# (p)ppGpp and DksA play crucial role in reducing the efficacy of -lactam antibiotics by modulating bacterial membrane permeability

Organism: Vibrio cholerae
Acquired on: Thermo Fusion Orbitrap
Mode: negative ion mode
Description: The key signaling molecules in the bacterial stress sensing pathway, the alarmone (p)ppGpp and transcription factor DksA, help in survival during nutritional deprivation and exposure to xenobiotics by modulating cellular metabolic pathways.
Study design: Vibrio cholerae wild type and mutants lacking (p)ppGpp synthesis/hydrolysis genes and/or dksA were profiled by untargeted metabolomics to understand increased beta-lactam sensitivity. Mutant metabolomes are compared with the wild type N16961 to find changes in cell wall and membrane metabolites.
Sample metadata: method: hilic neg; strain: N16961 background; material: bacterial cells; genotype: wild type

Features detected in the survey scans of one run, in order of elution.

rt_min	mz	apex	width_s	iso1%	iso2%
20.53	74.9617	5.3e3	154	-	-
20.56	328.8174	1.5e4	113	-	-
20.56	173.0042	5.2e3	35	-	-
20.59	566.7043	5.7e3	82	-	-
20.62	159.9652	2.1e4	110	-	-
20.62	346.7706	1.2e4	87	-	-
20.62	220.8873	1.0e4	87	-	-
20.62	446.7635	6.9e3	78	-	-
20.62	458.7165	5.7e3	66	-	-
20.62	436.6692	5.1e3	18	-	-
20.65	442.7684	1.6e4	106	-	-
20.65	116.9594	1.4e4	89	-	-
20.65	127.0763	5.4e3	16	-	-
20.68	228.8481	2.9e4	90	-	-
20.68	248.8114	2.9e4	108	-	-
20.68	161.9445	1.5e4	129	-	-
20.68	274.8355	8.5e3	85	-	-
20.68	460.7139	6.2e3	85	-	-
20.68	362.7368	5.8e3	62	-	-
20.71	330.8147	1.3e4	105	-	-
20.71	400.7578	1.2e4	92	-	-
20.71	134.9444	7.5e3	11	-	-
20.71	520.6959	6.3e3	89	-	-
20.71	572.6675	5.0e3	28	-	-
20.74	92.9278	3.9e4	51	-	-
20.74	344.7913	2.8e4	128	-	-
20.74	304.7782	1.4e4	89	-	-
20.74	136.9225	1.4e4	96	-	-
20.74	404.7469	1.1e4	67	-	-
20.74	518.6806	7.8e3	48	-	-
20.74	336.8177	4.9e3	64	-	-
20.77	402.7558	9.8e3	99	-	-
20.77	476.6881	7.2e3	43	-	-
20.77	542.6597	7.0e3	71	-	-
20.77	580.6807	6.0e3	74	-	-
20.77	484.7585	5.8e3	76	-	-
20.80	420.7213	1.7e4	101	-	-
20.80	384.7266	7.6e3	87	-	-
20.80	520.6778	7.5e3	90	-	-
20.80	402.7496	7.2e3	106	-	-
20.80	592.6311	6.7e3	90	-	-
20.80	594.6283	5.1e3	69	-	-
20.83	322.7441	3.3e4	110	-	-
20.83	542.7250	5.5e3	55	-	-
20.83	576.6579	5.2e3	74	-	-
20.86	157.1233	4.4e4	101	-	-
20.86	384.7839	8.0e3	106	-	-
20.86	558.6336	6.4e3	98	-	-
20.86	360.7394	5.7e3	50	-	-
20.86	131.0712	5.0e3	44	-	-
20.89	434.7552	7.2e3	113	-	-
20.89	582.6781	5.7e3	76	-	-
20.89	171.0676	5.6e3	30	-	-
20.92	94.9249	3.1e4	46	-	-
20.92	320.7469	3.0e4	94	-	-
20.92	376.7134	8.9e3	71	-	-
20.92	420.7786	6.8e3	113	-	-
20.95	324.7415	1.5e4	106	-	-
20.95	286.8069	9.3e3	92	-	-
20.95	552.6132	7.2e3	89	-	-
20.95	108.0211	6.4e3	16	-	-
20.98	474.6904	6.5e3	90	-	-
20.98	518.6151	6.1e3	43	-	-
20.98	578.6546	5.8e3	34	-	-
20.98	252.9788	5.0e3	27	-	-
20.98	594.5452	4.9e3	12	-	-
21.00	246.8143	4.2e4	112	-	-
21.00	232.8374	1.4e4	112	-	-
21.00	418.7240	1.3e4	101	-	-
21.00	436.7526	8.9e3	142	-	-
21.00	88.0038	5.1e3	43	-	-
21.03	134.9255	4.0e4	74	-	-
21.03	346.7887	2.2e4	119	-	-
21.03	494.6538	1.2e4	92	-	-
21.03	422.7187	1.1e4	83	-	-
21.03	378.7111	1.0e4	50	-	-
21.03	308.7675	7.4e3	71	-	-
21.03	496.6332	6.7e3	66	-	-
21.03	382.7001	6.4e3	108	-	-
21.03	480.6772	6.2e3	51	-	-
21.03	534.6462	5.5e3	23	-	-
21.06	410.7108	8.8e3	112	-	-
21.06	250.8091	8.5e3	76	-	-
21.06	438.7501	5.5e3	41	-	-
21.09	127.0011	3.7e4	76	-	-
21.09	94.9249	3.6e4	11	-	-
21.09	396.7341	8.3e3	133	-	-
21.09	496.6513	7.9e3	99	-	-
21.12	396.6767	2.0e4	103	-	-
21.12	304.7729	1.3e4	94	-	-
21.12	108.0214	6.0e3	46	-	-
21.12	200.1737	5.5e3	25	-	-
21.12	450.6460	5.0e3	71	-	-
21.15	90.9357	1.8e4	106	-	-
21.15	398.7313	6.4e3	92	-	-
21.15	436.6693	5.9e3	53	-	-
21.18	320.8042	7.7e3	112	-	-
21.18	572.5814	5.9e3	57	-	-
21.18	85.0293	5.6e3	80	-	-
21.18	466.5913	5.1e3	41	-	-
